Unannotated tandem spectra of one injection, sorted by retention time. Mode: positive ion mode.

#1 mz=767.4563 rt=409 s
strong (>30%): 765.434 767.457
medium (5-30%): 227.129 245.139 353.234 437.215 579.354 764.434
weak (<5%): 107.087 125.100 191.107 213.114 333.204 335.223 351.182 353.194 371.170 381.231 399.194 411.248 437.256 438.222 451.225 453.257 455.191 477.253 549.310 567.310 577.338 580.360 609.328 648.380 707.426 749.432 763.442 764.387

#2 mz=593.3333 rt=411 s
strong (>30%): 275.126 590.344 591.326 591.355 593.333
medium (5-30%): 95.086 119.087 123.041 125.096 138.091 139.111 142.939 171.103 191.107 203.068 205.126 209.121 227.128 245.139 273.154 277.181 283.021 309.174 313.275 333.210 365.194 377.198 402.238 409.219 415.222 433.237 435.232 435.273 455.229 477.247 575.327

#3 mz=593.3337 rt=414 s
strong (>30%): 591.312 591.354 593.334
medium (5-30%): 107.084 123.084 161.056 163.074 163.111 165.090 171.101 191.110 209.116 227.131 229.146 265.141 275.127 276.132 277.144 313.276 349.200 365.199 375.219 377.196 393.239 402.236 403.251 405.232 407.244 409.228 435.240 449.281 467.227 493.245 575.319 576.315 590.346

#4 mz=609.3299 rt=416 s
strong (>30%): 455.226 607.342 609.329
medium (5-30%): 107.089 123.044 125.098 163.114 171.100 181.083 183.103 193.086 195.099 209.116 211.098 225.113 227.130 245.140 249.149 267.122 349.200 363.217 365.196 367.216 391.247 393.220 421.225 423.240 437.216 439.233 456.234 493.244 495.254 563.324 565.336 606.339 606.377

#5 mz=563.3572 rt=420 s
strong (>30%): 561.343 563.358
medium (5-30%): 125.097 345.207 419.243 445.259 447.271 503.299 505.319 560.328
weak (<5%): 121.103 133.101 145.103 171.104 172.102 191.106 193.123 205.123 209.119 227.133 245.141 291.158 335.187 349.195 361.199 363.214 421.260 448.278 451.272 489.289 545.332

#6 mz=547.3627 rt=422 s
strong (>30%): 545.348 547.363
medium (5-30%): 125.097 227.129 431.279 544.325
weak (<5%): 123.080 155.106 157.084 165.090 171.100 213.114 223.132 231.127 233.119 245.140 307.198 349.205 361.222 363.211 377.230 429.267 432.290 433.261 435.273 445.293 487.311 489.321

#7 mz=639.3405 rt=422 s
strong (>30%): 637.361 639.340
medium (5-30%): 211.096 227.129 423.203 437.224 449.256 451.233 452.243 636.385
weak (<5%): 125.096 145.101 153.130 171.103 184.071 197.077 209.118 213.111 223.133 228.132 239.126 245.144 317.177 393.224 438.215 450.256 453.245 465.248 466.245

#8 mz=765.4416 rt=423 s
strong (>30%): 763.432 765.445
medium (5-30%): 227.130 351.216 391.253 437.209 577.335 579.351 762.412
weak (<5%): 99.080 124.087 125.099 189.118 211.097 228.137 291.159 293.134 301.177 317.171 323.146 333.176 351.180 415.238 416.230 447.271 451.236 451.268 453.265 455.226 463.271 509.283 569.273 578.339 595.309 609.320 747.419

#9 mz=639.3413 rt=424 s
strong (>30%): 637.361 639.338
medium (5-30%): 184.074 227.129 423.200 437.217 449.249 451.232 465.242 636.381 636.418
weak (<5%): 83.085 109.100 121.102 125.096 140.067 149.097 163.111 165.090 171.103 191.107 193.119 197.081 211.101 223.132 239.127 313.280 319.229 333.166 337.203 343.222 397.225 439.224 449.297 466.253 469.247

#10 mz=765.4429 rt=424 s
strong (>30%): 763.431 765.443
medium (5-30%): 227.131 351.221 437.216 577.337 762.417
weak (<5%): 93.072 125.097 135.119 155.111 171.107 189.113 211.098 291.197 293.215 307.201 349.200 381.207 383.206 391.247 397.227 398.229 421.222 439.223 453.176 453.236 455.227 456.238 579.351 595.312 607.328 610.332 662.383 749.445 761.407

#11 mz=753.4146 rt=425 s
strong (>30%): 751.430 753.412
medium (5-30%): 111.081 133.105 167.107 171.101 189.113 193.123 213.118 227.129 365.199 565.302 579.312 750.457
weak (<5%): 151.110 153.094 191.108 194.126 209.120 211.135 250.154 251.127 293.177 313.283 379.213 393.227 395.206 415.237 423.220 547.346 563.324 567.306 581.337 609.369 733.409 749.486

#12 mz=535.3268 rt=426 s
strong (>30%): 532.373 533.312 533.368 535.327
medium (5-30%): 97.104 125.097 147.116 309.169 335.186 347.223 375.221 419.239 419.270
weak (<5%): 95.087 107.086 111.051 123.082 135.117 149.097 153.091 193.124 195.104 201.162 227.127 249.150 273.194 275.198 291.198 307.135 311.201 348.224 349.234 377.200 417.256 433.258 435.237

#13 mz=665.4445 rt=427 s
strong (>30%): 665.448
medium (5-30%): 662.402 663.405
weak (<5%): 125.098 135.083 135.121 137.097 147.116 181.122 189.112 193.124 207.139 227.129 251.129 265.142 317.179 321.174 323.143 335.191 349.168 351.185 363.224 367.249 393.231 421.260 423.235 475.224 477.294 505.284 506.319 523.325 537.289 547.357 549.303 550.378 662.333

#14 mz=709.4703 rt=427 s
strong (>30%): 707.406 709.474
medium (5-30%): 125.096 171.101 227.129 245.139 706.450
weak (<5%): 95.051 109.103 125.059 181.123 189.112 191.106 205.123 207.100 207.139 209.156 211.097 213.111 249.114 273.187 275.202 279.154 289.185 291.166 291.203 295.192 397.221 411.205 495.263 510.283 523.330 551.316 591.359 693.424 706.341

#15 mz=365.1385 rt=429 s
strong (>30%): 365.138
medium (5-30%): 95.088 109.067 151.110 245.074 247.093 363.214
weak (<5%): 93.069 145.103 207.139 215.149 231.052

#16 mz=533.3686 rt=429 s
strong (>30%): 531.368 533.364
medium (5-30%): 125.096 213.113 227.130 249.147 343.215 347.226 417.232 419.242 433.260 530.352
weak (<5%): 81.070 107.087 137.098 139.077 149.096 153.093 157.087 163.075 171.100 175.096 217.143 223.098 245.141 317.177 333.165 335.184 339.248 348.223 357.229 371.247 389.234 417.263

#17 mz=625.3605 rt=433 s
strong (>30%): 622.032
medium (5-30%): 540.009 623.035
weak (<5%): 477.993 558.020 625.360

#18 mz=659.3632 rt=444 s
strong (>30%): 365.139
medium (5-30%): 317.214 366.142 657.404
weak (<5%): 243.101 656.452

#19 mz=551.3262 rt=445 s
strong (>30%): 549.343 551.324
medium (5-30%): 192.140 193.127 209.081 245.142 391.215 548.365
weak (<5%): 89.060 121.064 125.095 133.089 165.089 171.107 209.118 210.082 228.134 243.120 247.209 249.115 251.129 290.214 291.198 333.203 335.185 339.248 344.258 347.221 351.219 365.234 393.222 407.201 437.239 451.227 463.230 549.667

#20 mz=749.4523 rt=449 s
strong (>30%): 749.450
medium (5-30%): 227.130 746.424 746.454 747.429
weak (<5%): 125.098 133.088 139.076 147.082 155.105 171.103 191.105 207.138 211.093 228.133 245.142 247.208 333.197 337.208 341.284 359.300 365.205 399.241 415.242 420.228 437.212 451.230 519.307 559.336 577.324 611.318 683.420 683.904 705.426 731.436 732.399

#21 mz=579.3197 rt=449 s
strong (>30%): 577.337 579.319
medium (5-30%): 209.080 391.213 393.224 435.201 576.326
weak (<5%): 123.082 125.097 127.111 141.093 165.092 171.102 210.085 211.094 227.128 249.108 261.147 277.139 277.183 279.156 293.176 319.192 332.193 335.182 337.202 353.194 363.225 365.193 369.228 371.246 377.195 389.235 392.215 394.225 436.202

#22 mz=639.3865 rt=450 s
strong (>30%): 639.386
medium (5-30%): 636.444 637.366
weak (<5%): 107.088 121.065 123.082 125.095 133.087 135.080 144.075 149.096 165.094 171.103 177.113 191.107 213.167 227.134 227.201 247.208 267.124 291.194 293.209 343.219 363.260 365.137 397.214 433.311 449.249 451.235 495.260 596.339 597.420 601.299 635.440 636.376 636.880

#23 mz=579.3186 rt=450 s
strong (>30%): 577.337 579.317
medium (5-30%): 209.080 391.214 393.226 435.203 576.330 576.390
weak (<5%): 95.085 119.089 125.096 127.112 137.099 151.078 163.115 171.107 172.107 193.085 209.120 210.082 211.092 212.099 227.129 249.148 301.144 333.202 335.186 337.201 337.236 351.178 353.195 369.233 379.212 392.217 394.230 417.233

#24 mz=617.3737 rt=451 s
strong (>30%): 540.010 617.372
medium (5-30%): 331.958 393.973 413.979 455.992 475.998 477.993 558.022 615.356
weak (<5%): 89.061 163.111 165.093 171.102 191.104 193.122 227.130 289.945 290.933 291.939 292.921 317.171 349.966 351.962 371.243 373.967 395.969 415.976 457.988 471.262 478.971 501.285 503.300 541.006 597.357 614.370

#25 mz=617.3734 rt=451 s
strong (>30%): 540.009 617.372
medium (5-30%): 227.130 393.974 413.978 455.990 475.997 477.991 558.022 615.361 615.388
weak (<5%): 121.065 125.097 125.991 133.088 163.114 168.005 228.134 245.136 245.940 269.936 289.948 291.944 309.957 311.951 331.957 333.949 351.961 352.946 353.961 371.240 373.973 415.973 427.273 457.989 614.357

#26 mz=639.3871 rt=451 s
strong (>30%): 637.363 639.386
medium (5-30%): 636.375 636.430
weak (<5%): 95.086 97.102 125.097 133.087 135.117 140.070 149.098 151.074 155.108 189.121 195.102 209.130 227.129 228.134 245.139 247.207 267.123 268.126 289.142 291.239 293.212 371.247 449.253 450.257 451.283 493.243 601.297 603.326 635.431 636.881

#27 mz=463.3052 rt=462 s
strong (>30%): 463.306
medium (5-30%): 165.092 351.216 461.290
weak (<5%): 93.071 95.085 107.085 109.100 121.068 147.119 173.098 175.111 177.124 193.116 231.132 307.154 319.224 333.204 335.220 345.241 347.216 349.221 361.233 433.195

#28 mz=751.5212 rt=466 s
strong (>30%): 751.520
medium (5-30%): 749.448
weak (<5%): 107.085 149.097 176.080 193.121 227.131 228.133 245.154 251.126 281.181 293.210 345.241 393.233 397.241 407.219 409.224 413.252 421.258 435.235 437.217 449.292 451.316 453.256 551.319 561.357 563.356 564.345 565.388 591.342 623.348 635.342 731.440 748.440 748.949 749.947

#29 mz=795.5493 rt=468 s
strong (>30%): 795.548
medium (5-30%): 793.473
weak (<5%): 123.044 125.099 134.095 151.112 171.101 189.116 227.127 245.142 267.123 290.142 321.247 345.240 379.217 413.215 421.262 445.259 451.274 453.239 481.275 538.521 567.305 595.339 605.341 652.356 678.398 679.418 749.442 791.456 792.466

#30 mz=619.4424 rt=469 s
strong (>30%): 540.009 619.443
medium (5-30%): 393.973 413.979 455.989 475.997 477.992 558.019
weak (<5%): 125.992 269.937 289.945 290.929 291.940 311.950 321.239 329.958 331.957 333.956 351.964 352.950 353.961 371.973 373.964 391.983 395.966 415.974 457.985 478.994 541.011 617.367

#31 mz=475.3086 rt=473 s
strong (>30%): 473.347
medium (5-30%): 475.308
weak (<5%): 473.290

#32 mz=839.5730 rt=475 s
strong (>30%): 839.574
medium (5-30%): 837.510
weak (<5%): 139.076 149.096 151.075 153.089 195.107 227.131 245.141 291.196 343.225 353.247 409.226 435.275 461.292 537.327 539.355 543.319 653.411 835.508 836.516

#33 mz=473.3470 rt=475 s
strong (>30%): 473.347
weak (<5%): 95.084 109.066 125.097 127.113 173.096 193.119 333.199 337.209 355.210 471.282 471.312

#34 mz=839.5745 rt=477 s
strong (>30%): 839.573
medium (5-30%): 836.481 837.500
weak (<5%): 97.065 99.081 124.089 125.095 171.102 173.133 227.131 231.119 245.137 293.210 341.302 381.232 397.225 415.228 418.252 461.290 498.385 523.267 539.340 540.332 585.365 707.497 721.457 821.463 835.507 836.553

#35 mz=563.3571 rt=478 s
strong (>30%): 561.342 563.359
medium (5-30%): 227.129 375.252 560.337
weak (<5%): 81.070 125.097 135.115 177.091 193.121 209.082 211.098 249.151 263.124 267.123 277.182 278.180 319.228 320.232 376.253 377.225 383.326 419.236 445.259 547.355

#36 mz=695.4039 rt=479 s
strong (>30%): 695.403
medium (5-30%): 227.128 437.219 507.297 692.411 693.430
weak (<5%): 83.088 109.102 123.117 125.096 143.075 153.094 171.104 207.140 209.117 209.160 211.096 213.112 245.151 249.106 265.183 279.197 281.176 291.199 293.216 369.235 395.247 423.204 436.227 438.222 477.282 505.330 508.303 537.320 537.384 693.306

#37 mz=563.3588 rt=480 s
strong (>30%): 561.345 563.357
medium (5-30%): 319.224 375.255
weak (<5%): 95.086 123.042 125.098 171.103 191.106 193.120 227.129 249.114 249.146 265.136 267.120 277.179 351.216 353.269 361.202 363.215 383.336 407.289 547.358 560.334

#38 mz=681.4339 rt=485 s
strong (>30%): 678.433 678.487 679.433 681.437
medium (5-30%): 95.083 99.080 125.097 139.112 155.107 167.112 171.104 181.086 184.076 211.092 213.115 227.128 245.141 371.231 495.334 677.480
weak (<5%): 97.067 109.064 121.098 123.083 137.134 140.068 172.107 193.124 228.134 253.142 279.197 293.221 415.224 423.233 664.399 667.427

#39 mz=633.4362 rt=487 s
strong (>30%): 317.174 630.410 631.410
medium (5-30%): 119.084 125.098 147.118 149.057 151.074 163.074 167.105 191.107 235.136 246.146 249.148 250.119 269.199 275.167 310.176 313.221 318.177 319.151 319.184 333.165 335.186 339.256 353.239 365.200 391.212 425.340 439.321 443.353 490.289 517.314 517.342 589.335 613.426

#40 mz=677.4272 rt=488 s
strong (>30%): 675.442 677.429
medium (5-30%): 97.064 109.103 123.042 125.096 143.107 147.117 151.076 165.094 167.108 171.103 184.075 211.096 227.133 249.112 305.174 333.163 337.170 345.194 349.206 377.199 391.248 433.263 437.318 461.298 463.302 493.325 503.296 517.320 519.328 533.333 635.415 674.355 674.425
weak (<5%): 209.080

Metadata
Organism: Homo sapiens
Instrument: maXis
Study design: Untargeted metabolomics of human fecal and plasma samples, a subset of two larger datasets, matched between the two sample types.
Preparation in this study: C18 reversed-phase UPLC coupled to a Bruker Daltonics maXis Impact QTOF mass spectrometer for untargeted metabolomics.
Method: C18 RP-UPLC, Bruker maXis Impact
Data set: ONR Fecal match - ONR Plasma match
Repository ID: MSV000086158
